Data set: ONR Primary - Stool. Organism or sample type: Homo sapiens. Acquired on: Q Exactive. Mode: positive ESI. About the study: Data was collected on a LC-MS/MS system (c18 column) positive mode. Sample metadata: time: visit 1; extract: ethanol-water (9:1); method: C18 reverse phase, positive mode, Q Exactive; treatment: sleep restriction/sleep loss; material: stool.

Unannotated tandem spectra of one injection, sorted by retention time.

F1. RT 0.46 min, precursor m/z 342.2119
Mz = [70.0655,84.0807,127.0484,141.1097,144.0664,210.9927,231.7982,276.1238,324.1422]
ab = [100.0,50.7,29.8,27.1,29.2,27.9,25.1,59.5,63.1]

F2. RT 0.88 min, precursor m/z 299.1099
Mz = [89.9558,115.8594,136.0615,299.1087]
ab = [4.9,5.4,41.6,100.0]

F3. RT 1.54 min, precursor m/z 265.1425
Mz = [98.0207,120.0808,128.1275,175.0750]
ab = [5.3,100.0,5.6,5.1]

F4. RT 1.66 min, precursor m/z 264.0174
Mz = [69.9514,94.1005,96.0757,165.8741,175.0747,183.1512,238.0381,264.0172]
ab = [7.9,8.0,8.5,9.0,13.8,9.0,40.4,100.0]

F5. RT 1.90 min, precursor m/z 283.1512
Mz = [51.9634,89.0597,133.0860,283.1515]
ab = [4.4,51.9,22.3,100.0]

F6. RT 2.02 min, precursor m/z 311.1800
Mz = [146.0270,193.1328,221.0813,293.1482,311.1834]
ab = [7.4,4.4,5.5,4.7,100.0]

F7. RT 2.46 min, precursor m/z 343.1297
Mz = [56.8953,75.0765,111.9031,181.0493,213.0667,245.2912,247.7796,301.0715,325.1190,343.1295]
ab = [1.6,1.7,2.1,9.3,3.7,1.9,2.0,14.1,3.2,100.0]

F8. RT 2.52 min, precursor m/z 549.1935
Mz = [54.0302,189.0518,271.1682,352.1125,387.1387,549.1978]
ab = [5.1,34.9,6.5,8.2,44.9,100.0]

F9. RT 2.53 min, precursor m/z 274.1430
Mz = [55.0449,100.0756,101.0597,112.0753,130.0650,130.0861,136.0374,140.0701,156.1385,172.0758,173.1075,202.0863,224.1079,256.1329,256.1908,257.1300]
ab = [4.2,9.7,9.2,7.7,24.3,9.7,4.7,11.5,5.2,9.7,7.3,100.0,7.1,82.5,10.5,10.1]

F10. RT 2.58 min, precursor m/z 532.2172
Mz = [53.0767,89.0236,121.1121,148.8254,191.0846,231.0657,250.0626,260.0667,265.0850,275.0626,275.0912,276.0937,293.0817,297.1135,325.1084,342.1086,418.6937,473.1441,474.1487,509.2452,532.2153]
ab = [2.2,4.0,2.3,2.4,2.7,4.3,3.6,3.1,12.5,3.8,27.2,2.5,2.6,4.6,4.4,4.9,3.0,100.0,12.3,2.7,15.1]

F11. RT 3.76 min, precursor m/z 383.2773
Mz = [52.9653,123.0418,205.9456,278.8102,279.7266,383.2779]
ab = [3.2,20.9,4.4,4.3,4.2,100.0]

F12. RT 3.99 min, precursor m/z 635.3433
Mz = [299.1376,313.1519,333.1830,346.1908,348.2063,357.1433,358.1521,387.1915,388.1945,392.1971,406.2131,464.2170,465.2249,510.2589,511.2661,589.2999]
ab = [2.3,2.1,3.8,5.7,5.1,4.9,9.8,100.0,11.6,2.6,2.4,14.9,8.5,7.2,5.1,3.0]
